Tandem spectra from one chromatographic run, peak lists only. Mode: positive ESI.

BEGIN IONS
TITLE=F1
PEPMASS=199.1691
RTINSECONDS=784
69.072 36
71.049 5
111.044 10
111.118 100
111.951 5
130.004 9
157.058 9
157.972 16
158.036 10
171.086 6
181.084 3
181.119 8
199.172 57
END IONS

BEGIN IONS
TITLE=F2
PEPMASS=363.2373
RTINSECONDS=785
81.070 14
123.116 42
143.094 31
145.050 19
159.062 11
184.134 11
193.145 12
202.108 100
203.108 10
216.125 42
227.139 14
245.153 33
246.132 11
250.156 23
284.184 19
285.184 37
290.176 9
300.132 9
324.208 13
324.229 11
327.231 10
334.724 11
END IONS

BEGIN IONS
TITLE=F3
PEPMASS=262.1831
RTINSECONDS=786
123.119 29
124.116 11
142.121 54
143.095 62
145.047 13
151.037 10
162.077 27
193.139 63
198.124 16
202.107 75
202.123 14
203.110 29
210.131 14
216.124 18
227.162 20
228.817 49
229.154 15
234.173 15
239.153 10
244.143 13
245.149 42
262.181 100
END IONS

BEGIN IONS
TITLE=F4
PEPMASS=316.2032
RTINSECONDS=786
81.071 16
123.117 41
143.095 29
145.050 22
165.110 11
193.139 8
195.079 22
202.109 100
203.110 9
216.123 34
228.121 11
228.138 11
245.151 31
250.159 14
265.152 9
270.209 15
272.178 16
284.186 13
284.696 8
285.190 18
288.131 9
298.111 19
END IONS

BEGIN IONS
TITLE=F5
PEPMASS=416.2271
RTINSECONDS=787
123.118 3
143.093 1
145.056 1
159.067 1
176.094 1
201.132 1
202.112 10
216.125 27
218.126 1
241.140 1
242.143 2
298.184 2
314.113 2
327.052 1
334.727 2
358.116 2
398.175 2
416.228 100
END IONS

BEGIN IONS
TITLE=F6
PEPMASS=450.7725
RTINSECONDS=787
120.057 32
123.116 34
143.095 23
159.066 20
202.109 72
216.123 46
243.163 14
250.153 14
284.178 20
284.693 23
285.187 41
298.193 15
324.224 24
326.225 28
343.717 15
367.264 15
384.726 18
402.222 13
414.800 22
426.279 31
432.787 23
450.777 100
END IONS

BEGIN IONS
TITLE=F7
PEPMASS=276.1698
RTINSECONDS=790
123.116 11
143.097 6
145.046 6
202.108 19
203.110 3
227.137 3
235.141 100
243.148 4
245.151 3
END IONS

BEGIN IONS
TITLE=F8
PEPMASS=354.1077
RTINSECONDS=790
123.117 4
143.094 4
195.150 4
202.106 17
216.121 4
245.151 4
269.094 22
284.684 4
285.092 6
313.084 100
331.092 6
END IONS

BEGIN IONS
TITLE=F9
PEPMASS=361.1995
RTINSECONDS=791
102.093 18
123.116 17
145.044 10
152.141 9
166.157 8
184.095 12
202.107 46
245.151 11
273.130 9
284.187 100
285.184 11
297.118 14
297.143 13
300.188 8
301.167 12
302.192 11
315.154 14
327.222 8
343.127 11
343.176 41
343.204 15
361.202 78
END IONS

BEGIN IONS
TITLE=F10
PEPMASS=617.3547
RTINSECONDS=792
166.158 4
216.122 9
298.199 3
367.259 13
581.378 100
617.358 26
END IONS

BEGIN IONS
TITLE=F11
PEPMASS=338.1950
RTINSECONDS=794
123.116 35
143.093 31
145.049 22
193.138 25
202.107 81
203.114 19
216.121 22
227.135 14
228.128 10
243.153 12
245.155 19
250.155 20
251.108 15
284.178 17
284.193 11
284.688 15
285.191 12
297.111 100
300.199 14
302.202 11
315.117 21
324.218 15
END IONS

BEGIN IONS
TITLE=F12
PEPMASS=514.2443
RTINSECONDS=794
379.099 3
379.131 3
393.164 3
407.158 3
407.177 5
422.162 47
435.164 23
436.199 4
453.168 4
478.220 100
496.234 23
END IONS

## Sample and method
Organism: Aspergillus sydowii
Instrument: TripleTOF 5600
Study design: Aspergillus sydowii was grown at optimal (1 M) and saturated (5.13 M) NaCl to study the metabolome under hypersaline stress. Culture supernatants were compared with their matching salt media controls without the fungus.
Method: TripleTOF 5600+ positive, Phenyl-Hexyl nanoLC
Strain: EXF-12860
Material: culture supernatant
Treatment: 1 M NaCl (optimal)
Time: 4 days
Dataset: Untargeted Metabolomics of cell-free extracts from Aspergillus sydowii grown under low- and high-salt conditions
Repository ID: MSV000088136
